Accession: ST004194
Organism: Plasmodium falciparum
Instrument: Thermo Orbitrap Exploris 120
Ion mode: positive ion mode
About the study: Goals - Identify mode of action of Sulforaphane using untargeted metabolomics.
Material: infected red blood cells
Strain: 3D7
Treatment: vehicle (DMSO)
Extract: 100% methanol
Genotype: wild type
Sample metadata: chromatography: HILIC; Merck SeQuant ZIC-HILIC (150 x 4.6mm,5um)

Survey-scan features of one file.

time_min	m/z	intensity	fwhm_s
12.51	404.233	1.7e6	58
12.51	475.303	3.4e5	62
12.53	635.399	4.7e5	27
12.53	478.335	2.3e5	67
12.59	427.095	1.8e6	14
12.59	522.816	2.1e5	18
12.61	449.077	5.8e5	12
12.62	471.059	4.1e5	12
12.62	493.041	2.4e5	14
12.62	364.065	2.2e5	9
12.64	374.156	9.3e5	14
12.64	515.023	3.0e5	12
12.67	283.019	2.5e5	11
12.68	468.708	2.6e5	14
12.74	614.811	6.3e5	34
12.74	679.105	2.4e5	11
12.74	358.919	2.3e5	25
12.76	446.846	2.9e6	32
12.76	208.938	1.5e6	35
12.76	358.893	1.0e6	29
12.76	508.847	9.4e5	33
12.76	654.830	9.0e5	33
12.76	314.903	5.8e5	30
12.76	332.057	3.1e5	41
12.76	760.794	2.9e5	44
12.76	657.124	2.6e5	11
12.77	402.883	2.4e6	31
12.77	486.839	1.4e6	34
12.77	252.928	1.4e6	33
12.77	570.847	1.2e6	33
12.77	296.918	1.1e6	31
12.77	464.883	1.1e6	30
12.77	632.848	1.0e6	31
12.77	716.830	8.1e5	32
12.77	676.812	7.7e5	30
12.77	530.829	7.4e5	31
12.77	782.776	3.5e5	29
12.77	337.172	3.2e5	17
12.77	130.958	2.5e5	36
12.79	424.865	2.2e6	34
12.79	613.159	1.9e6	13
12.79	486.865	1.6e6	32
12.79	526.884	1.3e6	32
12.79	548.865	1.0e6	28
12.79	822.794	5.6e5	35
12.79	906.776	5.5e5	28
12.79	884.795	5.5e5	40
12.79	212.033	4.2e5	31
12.79	658.775	4.1e5	36
12.79	592.804	4.0e5	32
12.80	592.829	7.8e5	34
12.80	636.793	5.5e5	32
12.80	635.141	4.7e5	12
12.80	968.778	4.4e5	30
12.80	420.867	3.2e5	27
12.80	723.069	2.4e5	12
12.80	764.740	2.3e5	25
12.80	212.936	2.2e5	36
12.82	307.083	4.9e5	13
12.82	275.914	4.1e5	23
12.82	720.775	2.6e5	36
12.82	274.936	2.4e5	36
12.83	423.247	1.2e6	67
12.83	738.812	5.9e5	33
12.83	698.794	5.9e5	33
12.83	128.957	3.2e5	15
12.83	875.777	2.6e5	20
12.83	261.131	2.4e5	67
12.85	552.811	1.3e6	34
12.85	415.725	1.1e6	50
12.85	468.206	5.1e5	37
12.85	129.957	4.1e5	35
12.85	778.831	3.2e5	30
12.85	398.885	3.0e5	26
12.85	479.197	2.6e5	22
12.86	380.901	7.8e5	33
12.86	694.849	4.9e5	25
12.86	341.885	2.8e5	37
12.88	610.866	4.1e5	34
12.88	475.348	3.6e5	56
12.89	426.716	5.3e5	36
12.89	128.957	3.2e5	17
12.89	804.758	2.5e5	21
12.91	484.277	4.9e5	15
12.91	276.915	2.2e5	32
12.91	937.777	2.1e5	42
12.92	415.224	2.3e6	48
12.92	723.476	3.5e5	43
12.92	990.759	3.4e5	36
12.92	853.794	2.3e5	46
12.94	811.803	2.5e5	46
12.94	173.078	2.4e5	46
12.95	800.812	6.5e5	37
12.97	426.215	1.1e6	45
12.97	842.803	2.4e5	27
12.99	928.758	2.3e5	44
13.02	373.734	1.1e6	57
13.03	362.743	1.0e6	68
13.03	475.308	3.3e5	5
13.05	217.104	2.7e5	60
13.06	864.784	2.2e5	42
13.08	475.344	3.5e5	57
13.09	362.242	2.3e6	67
13.09	424.250	2.9e5	65
13.09	409.187	2.3e5	10
13.11	404.734	7.5e5	59
13.11	145.134	2.4e5	47
13.11	895.785	2.3e5	40
13.12	203.053	8.6e5	11
13.14	844.776	2.4e5	40
13.15	475.308	2.2e5	9
13.20	229.182	2.4e5	14
13.24	340.245	3.5e5	5
13.24	227.168	2.9e5	16
13.26	321.700	1.6e6	27
13.26	714.809	2.3e5	11
13.26	701.454	2.3e5	23
13.32	95.060	5.9e5	155
13.32	91.095	2.5e5	30
13.34	322.202	5.1e5	19
13.34	304.162	3.4e5	12
13.34	87.092	2.3e5	42
13.35	528.940	2.7e5	16
13.37	502.002	6.2e5	19
13.37	636.403	2.4e5	8
13.37	469.339	2.1e5	11
13.38	475.827	5.7e5	41
13.38	114.091	2.8e5	18
13.38	149.128	2.8e5	21
13.38	113.071	2.3e5	27
13.40	112.087	6.1e5	186
13.40	484.976	4.9e5	18
13.40	506.958	4.8e5	17
13.40	227.183	3.3e5	30
13.40	352.755	3.3e5	37
13.40	227.170	2.8e5	5
13.41	227.677	5.5e5	75
13.41	453.370	2.6e5	30
13.41	600.405	2.3e5	20
13.47	444.032	4.0e5	14
13.47	277.199	2.3e5	23
13.52	89.107	3.5e5	22
13.52	396.219	2.8e5	35
13.53	178.144	4.5e5	60
13.53	900.394	3.8e5	9
13.55	847.375	8.4e5	7
13.55	627.433	3.0e5	19
13.57	276.196	9.0e5	62
13.57	900.428	6.2e5	13
13.57	872.958	5.5e5	6
13.57	873.326	4.7e5	11
13.57	340.273	4.6e5	31
13.58	900.331	7.5e5	6
13.58	456.353	4.4e5	17
13.60	847.520	1.1e6	20
13.60	823.305	7.8e5	17
13.60	146.165	4.2e5	78
13.61	778.884	1.5e6	14
13.61	800.408	1.4e6	9
13.61	483.992	7.4e5	18
13.61	823.876	5.4e5	7
13.63	900.207	6.4e5	7
13.64	823.362	1.7e6	9
13.64	873.111	1.6e6	6
13.64	847.344	1.3e6	11
13.64	823.391	1.0e6	6
13.64	823.332	9.9e5	5
13.64	873.200	9.7e5	8
13.64	800.603	9.0e5	7
13.64	873.232	7.9e5	16
13.64	847.461	6.3e5	9
13.64	960.354	5.8e5	4
13.64	873.055	5.5e5	7
13.64	621.384	5.2e5	31
13.66	847.402	1.4e6	11
13.66	873.142	1.0e6	13
13.66	823.421	9.0e5	21
13.67	778.940	6.4e5	8
13.69	800.462	1.7e6	11
13.69	778.775	9.1e5	22
13.69	800.575	8.7e5	13
13.69	778.748	8.5e5	7
13.69	847.580	8.4e5	6
13.69	800.269	7.7e5	10
13.69	873.806	7.1e5	8
13.70	758.467	1.1e6	13
13.70	873.262	1.0e6	9
13.70	800.519	9.8e5	25
13.70	823.246	9.1e5	15
13.70	898.239	5.1e5	9
13.70	778.965	5.0e5	8
13.72	800.380	1.1e6	17
13.72	847.431	8.1e5	9
13.72	250.051	4.2e5	5
13.73	800.491	1.4e6	7
13.73	847.313	8.4e5	5
13.75	778.857	1.7e6	5
13.75	847.633	7.7e5	9
13.75	453.323	7.4e5	126
13.75	310.931	5.4e5	16
